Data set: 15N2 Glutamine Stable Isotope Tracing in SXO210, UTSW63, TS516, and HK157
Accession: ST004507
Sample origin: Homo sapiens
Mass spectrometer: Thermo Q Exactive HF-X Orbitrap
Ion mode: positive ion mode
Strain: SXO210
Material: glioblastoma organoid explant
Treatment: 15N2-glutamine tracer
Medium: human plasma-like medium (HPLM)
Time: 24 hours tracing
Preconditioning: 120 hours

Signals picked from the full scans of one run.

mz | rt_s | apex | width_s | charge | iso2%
320.974 | 593 | 1.4e5 | 12 | - | -
305.000 | 593 | 1.4e5 | 13 | - | -
322.909 | 593 | 5.7e4 | 41 | - | -
382.977 | 593 | 5.0e4 | 9 | - | -
336.948 | 593 | 3.8e4 | 8 | - | -
97.028 | 593 | 3.6e4 | 8 | - | -
176.092 | 593 | 3.5e4 | 20 | - | -
74.097 | 594 | 9.2e5 | 7 | - | -
102.091 | 594 | 2.4e5 | 89 | - | -
85.041 | 594 | 4.1e4 | 15 | - | -
73.028 | 594 | 3.4e4 | 22 | - | -
212.085 | 594 | 3.3e4 | 35 | - | -
149.023 | 595 | 8.4e5 | 10 | - | -
171.113 | 595 | 8.2e5 | 10 | - | -
124.087 | 595 | 4.5e5 | 7 | 1 | -
91.054 | 595 | 2.4e5 | 23 | - | -
261.036 | 595 | 1.5e5 | 23 | - | -
87.055 | 595 | 8.3e4 | 50 | - | -
157.097 | 595 | 3.5e4 | 17 | - | -
314.146 | 597 | 4.4e4 | 12 | - | -
142.097 | 597 | 3.6e4 | 34 | - | -
90.091 | 598 | 7.4e5 | 57 | 1 | -
162.112 | 598 | 3.3e5 | 5 | - | -
148.060 | 598 | 2.5e5 | 6 | - | -
277.102 | 598 | 2.1e5 | 7 | - | -
204.123 | 598 | 2.0e5 | 5 | - | -
133.080 | 598 | 1.9e5 | 5 | - | -
126.022 | 598 | 1.8e5 | 5 | - | -
80.948 | 598 | 8.8e4 | 6 | - | -
200.058 | 598 | 8.3e4 | 12 | - | -
147.076 | 598 | 7.8e4 | 21 | - | -
349.017 | 598 | 6.3e4 | 6 | - | -
212.038 | 598 | 5.6e4 | 45 | - | -
233.914 | 598 | 5.3e4 | 9 | - | -
208.118 | 598 | 4.9e4 | 14 | - | -
238.128 | 598 | 4.8e4 | 13 | - | -
320.872 | 598 | 4.5e4 | 16 | - | -
354.284 | 598 | 4.5e4 | 20 | - | -
369.000 | 598 | 3.7e4 | 22 | - | -
213.094 | 598 | 3.5e4 | 21 | - | -
129.102 | 598 | 3.5e4 | 23 | - | -
76.076 | 599 | 1.7e5 | 31 | - | -
156.080 | 599 | 7.2e4 | 12 | - | -
202.180 | 599 | 5.4e4 | 30 | - | -
156.080 | 599 | 4.4e4 | 28 | - | -
156.041 | 599 | 3.4e4 | 42 | - | -
420.317 | 599 | 3.3e4 | 28 | - | -
398.850 | 600 | 3.3e4 | 58 | - | -
372.100 | 601 | 8.6e4 | 118 | - | -
448.116 | 601 | 5.9e4 | 76 | - | -
189.073 | 601 | 3.3e4 | 31 | - | -
90.091 | 602 | 6.0e5 | 10 | 1 | -
212.089 | 602 | 6.3e4 | 6 | - | -
118.083 | 602 | 5.8e4 | 9 | - | -
213.123 | 602 | 4.5e4 | 15 | - | -
181.028 | 604 | 5.3e5 | 33 | - | -
124.087 | 604 | 3.9e5 | 7 | - | -
111.039 | 604 | 3.4e4 | 10 | - | -
264.927 | 604 | 3.3e4 | 36 | - | -
74.096 | 606 | 8.5e5 | 10 | - | -
149.023 | 606 | 6.1e5 | 24 | - | -
122.083 | 607 | 1.3e5 | 5 | - | -
122.107 | 607 | 7.5e4 | 31 | - | -
403.182 | 607 | 7.3e4 | 16 | - | -
212.153 | 607 | 4.7e4 | 30 | - | -
250.177 | 608 | 5.5e4 | 10 | - | -
156.081 | 608 | 4.6e4 | 13 | - | -
250.038 | 608 | 4.2e4 | 35 | - | -
375.937 | 608 | 3.7e4 | 45 | - | -
106.086 | 609 | 1.1e6 | 14 | - | -
124.087 | 609 | 5.1e5 | 13 | - | -
164.128 | 609 | 2.5e5 | 27 | - | -
91.054 | 609 | 2.2e5 | 16 | - | -
225.207 | 609 | 1.4e5 | 17 | - | -
225.042 | 609 | 8.9e4 | 35 | - | -
246.206 | 609 | 8.9e4 | 21 | - | -
164.092 | 609 | 8.3e4 | 5 | - | -
74.061 | 609 | 6.9e4 | 7 | - | -
239.148 | 609 | 6.2e4 | 7 | - | -
452.320 | 609 | 5.9e4 | 17 | - | -
148.097 | 609 | 5.8e4 | 14 | - | -
212.164 | 609 | 5.7e4 | 6 | - | -
144.102 | 609 | 5.0e4 | 5 | - | -
188.092 | 609 | 4.6e4 | 14 | - | -
222.084 | 609 | 4.4e4 | 6 | - | -
229.199 | 609 | 4.2e4 | 45 | - | -
340.080 | 609 | 4.2e4 | 8 | - | -
332.047 | 609 | 4.0e4 | 21 | - | -
213.094 | 609 | 4.0e4 | 22 | - | -
224.128 | 609 | 3.9e4 | 48 | - | -
212.100 | 611 | 1.5e5 | 44 | - | -
154.044 | 611 | 6.3e4 | 9 | - | -
290.268 | 611 | 5.9e4 | 7 | - | -
304.299 | 611 | 4.9e4 | 3 | - | -
529.972 | 611 | 3.2e4 | 10 | - | -
508.002 | 612 | 1.9e5 | 16 | - | -
101.060 | 612 | 3.7e4 | 23 | - | -
133.080 | 613 | 1.3e5 | 5 | - | -
131.047 | 613 | 8.8e4 | 8 | - | -
349.017 | 613 | 5.2e4 | 12 | - | -
370.121 | 613 | 3.4e4 | 26 | - | -
142.086 | 613 | 3.4e4 | 17 | - | -
613.158 | 614 | 5.7e5 | 14 | 1 | 11
635.139 | 614 | 1.1e5 | 14 | - | -
212.101 | 614 | 1.0e5 | 27 | - | -
206.992 | 614 | 3.6e4 | 27 | - | -
307.082 | 615 | 9.0e4 | 12 | 2 | -
91.054 | 616 | 1.9e5 | 5 | - | -
160.901 | 616 | 1.4e5 | 55 | - | -
118.084 | 616 | 5.5e4 | 14 | - | -
126.055 | 616 | 5.5e4 | 27 | - | -
195.122 | 616 | 5.1e4 | 27 | - | -
651.113 | 616 | 3.8e4 | 13 | - | -
74.097 | 620 | 9.6e5 | 7 | - | -
128.953 | 620 | 3.1e5 | 62 | - | -
238.037 | 620 | 6.3e4 | 7 | - | -
127.050 | 620 | 4.0e4 | 22 | - | -
387.149 | 620 | 3.9e4 | 7 | - | -
304.899 | 620 | 3.8e4 | 17 | - | -
88.051 | 620 | 3.7e4 | 12 | - | -
242.945 | 620 | 3.5e4 | 17 | - | -
200.128 | 620 | 3.5e4 | 73 | - | -
118.123 | 621 | 1.0e6 | 69 | - | -
181.028 | 621 | 5.0e5 | 36 | - | -
144.927 | 621 | 2.8e5 | 56 | - | -
91.054 | 621 | 2.1e5 | 7 | - | -
212.100 | 621 | 1.4e5 | 27 | - | -
389.230 | 621 | 3.7e4 | 22 | - | -
503.376 | 621 | 3.4e4 | 17 | - | -
124.087 | 622 | 3.9e5 | 5 | - | -
206.067 | 622 | 4.6e4 | 31 | - | -
117.066 | 622 | 3.7e4 | 16 | - | -
270.148 | 622 | 3.4e4 | 9 | - | -
148.060 | 623 | 3.0e5 | 5 | - | -
204.123 | 623 | 1.9e5 | 7 | - | -
133.080 | 623 | 1.9e5 | 7 | 1 | -
149.070 | 623 | 1.8e5 | 5 | - | -
80.948 | 623 | 1.1e5 | 5 | - | -
96.922 | 623 | 9.3e4 | 5 | - | -
212.102 | 623 | 8.9e4 | 7 | - | -
131.047 | 623 | 8.5e4 | 6 | - | -
258.110 | 623 | 5.2e4 | 10 | - | -
142.026 | 623 | 4.3e4 | 9 | - | -
85.041 | 623 | 4.0e4 | 7 | - | -
400.886 | 625 | 3.7e4 | 28 | - | -
416.860 | 625 | 3.6e4 | 17 | - | -
162.112 | 626 | 2.0e5 | 5 | - | -
349.016 | 626 | 5.2e4 | 7 | - | -
78.956 | 628 | 2.0e5 | 87 | - | -
403.183 | 630 | 5.3e4 | 8 | - | -
101.060 | 630 | 3.9e4 | 40 | - | -
226.143 | 630 | 3.3e4 | 17 | - | -
98.071 | 633 | 1.4e5 | 7 | - | -
225.207 | 633 | 6.8e4 | 15 | - | -
124.039 | 633 | 6.1e4 | 40 | - | -
156.981 | 633 | 3.5e4 | 30 | - | -
296.102 | 634 | 4.0e4 | 30 | - | -
404.175 | 635 | 5.7e4 | 86 | - | -
154.005 | 635 | 3.6e4 | 17 | - | -
212.103 | 636 | 7.0e4 | 9 | - | -
200.164 | 636 | 4.3e4 | 42 | - | -
118.111 | 636 | 3.3e4 | 50 | - | -
308.090 | 637 | 8.7e5 | 12 | 1 | 4
171.113 | 637 | 8.2e5 | 47 | - | -
149.023 | 637 | 5.9e5 | 33 | - | -
124.087 | 637 | 3.8e5 | 23 | - | -
142.938 | 637 | 3.5e5 | 10 | - | -
203.150 | 637 | 3.0e5 | 20 | - | -
164.920 | 637 | 2.0e5 | 12 | - | -
331.053 | 637 | 1.9e5 | 8 | - | -
180.894 | 637 | 1.9e5 | 12 | - | -
132.065 | 637 | 1.6e5 | 7 | - | -
130.050 | 637 | 1.3e5 | 8 | - | -
212.100 | 637 | 1.2e5 | 37 | - | -
183.965 | 637 | 9.4e4 | 9 | - | -
174.886 | 637 | 8.7e4 | 9 | - | -
193.002 | 637 | 6.1e4 | 15 | - | -
180.086 | 637 | 5.9e4 | 10 | - | -
190.050 | 637 | 5.7e4 | 35 | - | -
194.085 | 637 | 5.1e4 | 13 | - | -
118.065 | 637 | 4.7e4 | 19 | - | -
285.069 | 637 | 4.4e4 | 14 | - | -
217.082 | 637 | 4.2e4 | 8 | - | -
263.087 | 639 | 3.3e5 | 7 | 1 | -
160.060 | 639 | 2.8e5 | 6 | - | -
158.912 | 639 | 2.3e5 | 10 | - | -
278.861 | 639 | 1.7e5 | 7 | - | -
262.887 | 639 | 1.4e5 | 7 | - | -
294.835 | 639 | 7.1e4 | 8 | - | -
235.092 | 639 | 6.7e4 | 6 | - | -
309.088 | 639 | 5.4e4 | 10 | - | -
118.063 | 639 | 4.8e4 | 72 | - | -
212.038 | 639 | 4.7e4 | 30 | - | -
179.063 | 639 | 3.5e4 | 15 | - | -
233.914 | 639 | 3.3e4 | 48 | - | -
177.087 | 640 | 7.0e4 | 10 | - | -
131.047 | 640 | 5.8e4 | 12 | - | -
102.034 | 640 | 4.8e4 | 15 | - | -
139.050 | 640 | 4.6e4 | 8 | - | -
84.081 | 640 | 4.6e4 | 28 | - | -
